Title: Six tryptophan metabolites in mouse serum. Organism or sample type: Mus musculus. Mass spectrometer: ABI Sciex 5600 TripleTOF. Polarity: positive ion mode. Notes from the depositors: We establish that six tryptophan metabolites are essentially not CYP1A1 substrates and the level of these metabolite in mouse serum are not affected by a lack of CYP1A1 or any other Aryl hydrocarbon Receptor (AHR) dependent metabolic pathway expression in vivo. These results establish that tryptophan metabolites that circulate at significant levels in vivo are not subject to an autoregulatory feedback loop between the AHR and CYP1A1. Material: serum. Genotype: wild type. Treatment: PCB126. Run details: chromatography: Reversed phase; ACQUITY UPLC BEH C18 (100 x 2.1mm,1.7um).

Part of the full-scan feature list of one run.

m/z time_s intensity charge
153.0524 380 1.1e2 -
53.8450 380 8.7e1 -
91.0136 380 7.8e1 -
285.1315 383 1.8e3 -
377.1787 383 2.9e2 -
338.2179 383 2.7e2 -
309.1302 383 2.7e2 -
208.9436 383 2.5e2 -
402.2190 383 1.9e2 -
193.0831 383 1.6e2 -
171.9906 383 1.3e2 -
185.1153 385 2.3e2 -
154.9667 385 1.5e2 -
231.0783 387 3.4e2 -
194.1170 387 3.3e2 -
317.1217 387 2.8e2 -
357.1504 387 2.5e2 -
341.0953 387 1.9e2 -
503.2823 387 1.1e2 -
138.9731 387 1.0e2 -
223.0940 390 1.3e3 -
447.0925 390 8.7e2 -
130.0646 390 7.6e2 -
188.0704 390 6.8e2 -
610.3573 390 5.9e2 -
256.0768 390 5.1e2 -
818.4750 390 4.8e2 -
374.2233 390 4.3e2 -
392.2872 390 3.9e2 -
352.2381 390 2.7e2 -
600.4330 390 2.7e2 -
345.1880 390 2.6e2 -
303.8866 390 2.5e2 -
272.1562 390 2.4e2 -
165.0902 390 2.3e2 -
565.5531 390 2.3e2 -
299.1852 390 2.2e2 -
627.4329 390 2.1e2 -
209.1153 390 1.6e2 -
470.3333 390 1.5e2 -
119.0858 390 1.5e2 -
253.1053 390 1.3e2 -
204.1223 392 3.8e2 -
125.0954 392 3.3e2 -
575.3414 392 1.2e2 -
423.2968 392 1.1e2 -
208.0970 394 8.3e2 -
239.1266 394 5.8e2 -
255.0569 394 4.4e2 -
181.1222 394 3.3e2 -
279.1775 394 1.7e2 -
297.1659 397 1.8e2 -
595.3349 397 1.6e2 -
384.3004 397 1.5e2 -
526.3667 397 1.4e2 -
316.2131 399 5.5e2 -
505.3358 399 4.3e2 -
503.3149 399 3.8e2 -
139.0751 399 3.7e2 -
402.2150 399 2.2e2 -
517.2973 399 2.1e2 -
410.2801 399 1.7e2 -
347.2431 399 1.7e2 -
468.3244 399 1.6e2 -
201.0734 399 1.5e2 -
372.2096 399 1.4e2 -
304.1823 399 1.2e2 -
197.1169 402 2.1e3 -
377.2155 402 1.2e3 -
360.2100 402 6.3e2 -
721.4277 402 5.2e2 -
489.3040 402 5.0e2 -
391.1936 402 4.7e2 -
395.2641 402 3.8e2 -
415.2305 402 3.5e2 -
277.1011 402 3.2e2 -
373.1021 402 3.2e2 -
330.1991 402 2.8e2 -
599.4354 402 2.8e2 -
226.1441 402 2.6e2 -
594.3586 402 2.5e2 -
301.0764 402 2.3e2 -
361.2177 402 2.2e2 -
528.3748 402 2.2e2 -
161.0954 402 2.1e2 -
195.9115 402 1.9e2 -
183.0622 402 1.7e2 -
100.9563 402 1.5e2 -
109.1011 402 1.3e2 -
145.9541 402 1.2e2 -
82.0137 402 1.0e2 -
628.4279 402 9.5e1 -
253.1451 402 9.0e1 -
148.9324 402 8.7e1 -
372.2599 404 4.1e2 -
533.3297 404 3.1e2 -
539.2684 404 3.0e2 -
355.2326 404 2.9e2 -
167.1055 404 2.4e2 -
237.1099 404 1.2e2 -
658.3771 404 1.0e2 -
388.2085 406 9.8e2 -
303.1783 406 5.8e2 -
651.3713 406 1.3e2 -
189.0744 406 1.1e2 -
239.0894 409 4.8e2 -
55.0082 409 2.6e2 -
199.0942 411 2.0e3 -
317.1573 411 4.3e2 -
56.0115 411 2.1e2 -
207.0999 411 1.9e2 -
158.1542 411 1.0e2 -
272.0345 414 1.0e3 -
525.3641 414 5.1e2 1
309.0193 414 4.7e2 -
832.4961 414 4.4e2 -
283.1168 414 3.7e2 -
548.2507 414 3.6e2 -
302.1644 414 3.3e2 -
822.3721 414 3.3e2 -
569.3867 414 2.9e2 -
365.1359 414 2.9e2 -
190.9331 414 2.8e2 -
245.0775 414 2.8e2 -
338.2205 414 2.6e2 -
442.3389 414 2.2e2 -
412.2903 414 2.1e2 -
61.0072 414 2.0e2 -
281.1364 414 1.9e2 -
448.2957 414 1.5e2 -
621.4156 414 1.3e2 -
431.2616 416 8.4e2 1
208.0962 416 7.2e2 -
430.2466 416 5.2e2 -
261.1326 416 4.4e2 -
390.2550 416 3.8e2 -
369.1969 416 3.5e2 -
186.9563 416 3.4e2 -
153.0906 416 3.4e2 -
71.9287 416 3.1e2 -
396.2614 416 2.9e2 -
393.2959 416 2.8e2 -
532.3028 416 2.5e2 -
768.9421 416 2.4e2 2
388.2397 416 2.3e2 -
133.9278 416 2.3e2 -
657.8751 416 2.3e2 -
332.2122 416 2.2e2 -
131.9680 416 2.2e2 -
128.9698 416 2.2e2 -
503.2878 416 2.0e2 -
102.0911 416 1.8e2 -
116.0699 416 1.8e2 -
182.9858 416 1.6e2 -
163.0760 416 1.6e2 -
141.0910 416 1.4e2 -
91.0141 416 1.1e2 -
355.0716 418 9.2e1 -
330.1916 421 1.9e3 -
641.4458 421 1.2e2 -
195.0989 423 2.1e3 -
259.1539 423 1.2e3 -
155.1068 423 8.5e2 -
223.0942 423 8.3e2 -
421.2417 423 7.5e2 -
109.1010 423 6.4e2 -
183.1011 423 3.4e2 -
227.1253 423 3.1e2 -
587.3377 423 3.0e2 2
337.0372 423 3.0e2 -
137.0959 423 2.8e2 -
155.0694 423 2.2e2 -
297.1680 423 1.5e2 -
541.3904 425 6.2e2 -
439.1707 425 6.1e2 1
126.9648 425 4.0e2 -
416.2835 425 3.9e2 -
583.4069 425 3.3e2 -
173.0791 425 3.3e2 -
429.2467 425 3.1e2 -
239.1255 425 3.0e2 -
151.0755 425 2.8e2 -
184.0588 425 2.8e2 -
265.1025 425 2.5e2 -
440.3250 425 2.3e2 -
476.2937 425 2.2e2 -
305.1567 425 2.2e2 -
397.2238 425 2.0e2 -
123.0810 425 1.8e2 -
77.9982 425 1.4e2 -
187.9240 425 1.1e2 -
663.4264 425 9.6e1 -
435.2211 428 3.4e2 -
642.8705 428 2.4e2 2
209.0782 428 2.1e2 -
454.3028 428 1.9e2 -
347.2037 430 1.2e3 1
385.2196 430 1.4e2 -
817.4765 430 1.3e2 -
309.1332 430 8.5e1 -
